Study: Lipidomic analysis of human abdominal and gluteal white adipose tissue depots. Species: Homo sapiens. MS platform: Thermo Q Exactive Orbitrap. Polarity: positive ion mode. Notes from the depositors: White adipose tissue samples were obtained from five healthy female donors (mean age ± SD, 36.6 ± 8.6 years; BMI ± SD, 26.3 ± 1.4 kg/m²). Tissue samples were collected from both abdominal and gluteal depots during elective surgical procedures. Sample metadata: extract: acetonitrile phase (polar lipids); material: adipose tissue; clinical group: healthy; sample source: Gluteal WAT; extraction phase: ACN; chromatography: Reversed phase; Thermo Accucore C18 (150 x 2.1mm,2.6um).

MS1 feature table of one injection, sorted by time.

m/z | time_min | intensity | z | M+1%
352.8979 | 10.94 | 1.2e5 | - | -
314.1471 | 10.94 | 1.1e5 | - | -
613.4812 | 10.98 | 5.4e5 | - | -
608.5258 | 10.98 | 4.0e5 | - | -
838.4944 | 10.98 | 2.1e5 | - | -
299.1107 | 10.98 | 9.8e4 | - | -
812.4786 | 11.03 | 4.7e5 | 1 | 54
834.5603 | 11.03 | 3.7e5 | 1 | 59
859.6034 | 11.03 | 2.5e5 | - | -
559.5095 | 11.03 | 2.3e5 | - | -
365.2778 | 11.03 | 2.3e5 | - | -
478.2931 | 11.03 | 2.1e5 | - | -
838.7498 | 11.03 | 1.1e5 | - | -
779.5765 | 11.07 | 6.0e5 | - | -
790.6121 | 11.07 | 4.0e5 | - | -
730.5393 | 11.07 | 4.0e5 | - | -
788.0795 | 11.07 | 3.6e5 | - | -
800.0783 | 11.07 | 2.0e5 | - | -
839.6291 | 11.07 | 1.5e5 | - | -
775.0731 | 11.12 | 4.8e5 | - | -
774.0644 | 11.12 | 3.1e5 | - | -
821.6245 | 11.12 | 2.8e5 | - | -
787.0704 | 11.12 | 2.7e5 | - | -
935.5297 | 11.12 | 2.2e5 | - | -
439.3151 | 11.12 | 1.3e5 | - | -
890.7821 | 11.12 | 1.2e5 | - | -
550.2179 | 11.16 | 4.3e5 | 1 | 52
773.0783 | 11.16 | 3.6e5 | - | -
782.0602 | 11.16 | 3.1e5 | - | -
761.2634 | 11.16 | 2.1e5 | - | -
1054.5200 | 11.16 | 2.0e5 | - | -
829.5662 | 11.16 | 1.9e5 | - | -
598.5048 | 11.16 | 1.8e5 | - | -
714.4701 | 11.16 | 1.4e5 | - | -
285.2427 | 11.16 | 1.0e5 | - | -
820.5819 | 11.21 | 4.9e5 | - | -
760.6995 | 11.21 | 4.8e5 | - | -
759.0731 | 11.21 | 4.2e5 | - | -
782.4926 | 11.21 | 4.1e5 | - | -
795.0696 | 11.21 | 3.5e5 | - | -
880.5365 | 11.21 | 3.3e5 | - | -
902.5193 | 11.21 | 2.7e5 | - | -
634.5417 | 11.21 | 2.7e5 | - | -
908.5150 | 11.21 | 2.3e5 | - | -
658.5115 | 11.21 | 2.0e5 | - | -
263.2375 | 11.21 | 1.3e5 | - | -
584.5260 | 11.21 | 1.1e5 | - | -
640.8959 | 11.21 | 9.7e4 | - | -
858.5999 | 11.25 | 5.5e5 | - | -
996.7526 | 11.25 | 5.4e5 | 1 | 73
917.5598 | 11.25 | 3.4e5 | - | -
986.5289 | 11.25 | 3.2e5 | 1 | 53
783.6355 | 11.25 | 2.5e5 | - | -
892.5305 | 11.25 | 2.3e5 | - | -
968.5584 | 11.25 | 1.7e5 | - | -
822.0915 | 11.25 | 1.5e5 | - | -
288.2539 | 11.25 | 1.5e5 | - | -
637.4688 | 11.25 | 1.4e5 | - | -
417.3016 | 11.25 | 1.4e5 | - | -
774.5404 | 11.29 | 4.0e5 | - | -
883.5195 | 11.29 | 1.7e5 | - | -
518.4066 | 11.29 | 9.5e4 | - | -
729.5567 | 11.34 | 2.6e5 | - | -
759.6086 | 11.34 | 2.4e5 | - | -
768.0801 | 11.34 | 2.3e5 | - | -
944.7233 | 11.34 | 2.1e5 | - | -
770.5104 | 11.38 | 4.8e5 | 1 | 49
788.5161 | 11.38 | 3.2e5 | - | -
281.2481 | 11.38 | 2.0e5 | - | -
639.4973 | 11.38 | 1.8e5 | - | -
583.3789 | 11.38 | 1.6e5 | - | -
736.5282 | 11.43 | 3.0e5 | - | -
783.6387 | 11.43 | 2.2e5 | - | -
683.6022 | 11.43 | 9.9e4 | - | -
865.7656 | 11.43 | 9.6e4 | - | -
809.6509 | 11.47 | 4.8e5 | - | -
821.0863 | 11.47 | 4.5e5 | 2 | 77
550.6298 | 11.47 | 3.2e5 | 1 | 32
781.0865 | 11.47 | 3.1e5 | - | -
906.5521 | 11.47 | 2.3e5 | - | -
804.5838 | 11.47 | 2.2e5 | - | -
1012.5421 | 11.47 | 2.1e5 | - | -
608.5252 | 11.47 | 1.9e5 | - | -
843.5833 | 11.47 | 1.3e5 | - | -
1018.7380 | 11.47 | 1.1e5 | - | -
657.5872 | 11.47 | 9.9e4 | - | -
944.5597 | 11.52 | 5.8e5 | 1 | 60
706.5725 | 11.52 | 3.8e5 | 1 | 49
762.5031 | 11.52 | 3.7e5 | 1 | 47
688.5277 | 11.52 | 3.5e5 | 1 | 48
787.5069 | 11.52 | 3.5e5 | - | -
822.6328 | 11.52 | 3.0e5 | - | -
892.5468 | 11.52 | 2.5e5 | - | -
577.5190 | 11.52 | 1.5e5 | - | -
934.5252 | 11.52 | 1.5e5 | - | -
613.4812 | 11.52 | 1.4e5 | - | -
655.3372 | 11.52 | 1.4e5 | - | -
505.3914 | 11.52 | 1.2e5 | - | -
821.7394 | 11.52 | 1.2e5 | - | -
488.3592 | 11.52 | 1.1e5 | - | -
573.4939 | 11.52 | 9.8e4 | - | -
880.5072 | 11.56 | 3.9e5 | 1 | 67
846.7547 | 11.56 | 3.5e5 | 1 | 52
627.5372 | 11.56 | 2.0e5 | - | -
948.4916 | 11.56 | 1.9e5 | - | -
1020.7500 | 11.56 | 1.5e5 | - | -
369.4293 | 11.56 | 1.1e5 | - | -
686.5597 | 11.65 | 2.3e5 | - | -
820.7361 | 11.65 | 2.2e5 | - | -
839.6328 | 11.65 | 2.0e5 | - | -
522.3855 | 11.65 | 1.4e5 | - | -
392.2660 | 11.70 | 1.7e5 | - | -
899.7874 | 11.70 | 1.5e5 | - | -
637.4691 | 11.70 | 1.2e5 | - | -
823.7549 | 11.70 | 1.1e5 | - | -
890.7852 | 11.70 | 9.3e4 | - | -
774.5458 | 11.74 | 6.2e5 | 1 | 44
872.7686 | 11.74 | 3.0e5 | 1 | 58
591.4617 | 11.74 | 1.9e5 | - | -
586.5053 | 11.74 | 1.7e5 | - | -
408.2310 | 11.74 | 1.0e5 | - | -
924.4945 | 11.78 | 1.7e5 | - | -
858.6024 | 11.78 | 1.6e5 | - | -
294.2409 | 11.78 | 1.2e5 | - | -
615.4575 | 11.78 | 1.0e5 | - | -
432.3331 | 11.78 | 8.4e4 | - | -
342.3734 | 11.78 | 8.4e4 | - | -
640.3922 | 11.78 | 8.0e4 | - | -
844.6078 | 11.83 | 3.3e5 | 1 | 57
856.5085 | 11.83 | 3.2e5 | 1 | 40
902.5849 | 11.83 | 2.5e5 | - | -
493.3511 | 11.83 | 2.2e5 | - | -
822.5979 | 11.83 | 1.6e5 | - | -
846.4751 | 11.83 | 1.4e5 | - | -
537.3574 | 11.83 | 1.4e5 | - | -
358.3687 | 11.83 | 1.1e5 | - | -
373.2958 | 11.83 | 9.2e4 | - | -
553.3913 | 11.83 | 8.4e4 | - | -
518.4073 | 11.83 | 7.7e4 | - | -
898.7863 | 11.87 | 2.0e5 | - | -
772.5428 | 11.87 | 1.7e5 | - | -
291.1955 | 11.87 | 8.3e4 | - | -
571.4598 | 11.87 | 7.9e4 | - | -
834.5603 | 11.92 | 4.8e5 | 1 | 50
575.4922 | 11.92 | 3.0e5 | - | -
902.5510 | 11.92 | 1.5e5 | - | -
593.4428 | 11.92 | 1.3e5 | - | -
798.6612 | 11.92 | 1.2e5 | - | -
312.2537 | 11.92 | 1.1e5 | - | -
376.3068 | 11.92 | 1.1e5 | - | -
424.8975 | 11.92 | 7.8e4 | - | -
824.6172 | 11.96 | 3.6e5 | 1 | 54
744.5217 | 11.96 | 2.5e5 | 1 | 74
422.8828 | 11.96 | 9.7e4 | - | -
733.6228 | 12.00 | 5.4e5 | 1 | 41
505.3913 | 12.00 | 9.9e4 | - | -
505.8649 | 12.00 | 9.8e4 | - | -
439.1506 | 12.00 | 9.6e4 | - | -
410.8573 | 12.00 | 8.9e4 | - | -
794.5704 | 12.05 | 4.3e5 | - | -
660.5572 | 12.05 | 1.3e5 | - | -
702.8651 | 12.05 | 9.7e4 | - | -
416.3744 | 12.09 | 1.8e5 | - | -
840.5726 | 12.09 | 1.6e5 | - | -
772.5208 | 12.14 | 3.8e5 | 1 | 42
792.5524 | 12.14 | 3.5e5 | - | -
670.5638 | 12.14 | 2.0e5 | - | -
675.5190 | 12.14 | 1.8e5 | - | -
363.2938 | 12.14 | 9.7e4 | - | -
521.3825 | 12.18 | 4.5e5 | - | -
744.1713 | 12.18 | 3.6e5 | 1 | 58
797.6553 | 12.18 | 2.5e5 | - | -
659.2878 | 12.18 | 2.0e5 | - | -
666.6399 | 12.18 | 2.0e5 | - | -
631.4708 | 12.18 | 1.9e5 | - | -
339.2898 | 12.18 | 1.8e5 | - | -
352.2467 | 12.18 | 1.4e5 | - | -
922.7886 | 12.18 | 1.4e5 | - | -
665.5126 | 12.18 | 1.3e5 | - | -
682.3655 | 12.18 | 1.2e5 | - | -
476.3304 | 12.18 | 1.1e5 | - | -
696.5797 | 12.18 | 1.1e5 | - | -
298.2460 | 12.18 | 7.3e4 | - | -
563.4656 | 12.23 | 6.2e5 | - | -
584.5260 | 12.23 | 4.5e5 | 1 | 43
453.4423 | 12.23 | 4.3e5 | - | -
864.5105 | 12.23 | 4.0e5 | 1 | 51
814.4956 | 12.23 | 3.5e5 | 1 | 38
932.4979 | 12.23 | 2.2e5 | - | -
836.5744 | 12.23 | 1.7e5 | - | -
822.5988 | 12.23 | 1.6e5 | - | -
882.4779 | 12.23 | 1.5e5 | - | -
860.5729 | 12.23 | 1.3e5 | - | -
831.4862 | 12.23 | 1.1e5 | - | -
299.2220 | 12.23 | 8.0e4 | - | -
771.6372 | 12.27 | 4.3e5 | - | -
676.5279 | 12.31 | 2.9e5 | - | -
659.4829 | 12.31 | 9.3e4 | - | -
900.8040 | 12.36 | 1.9e5 | 1 | 61
700.5747 | 12.36 | 1.3e5 | - | -
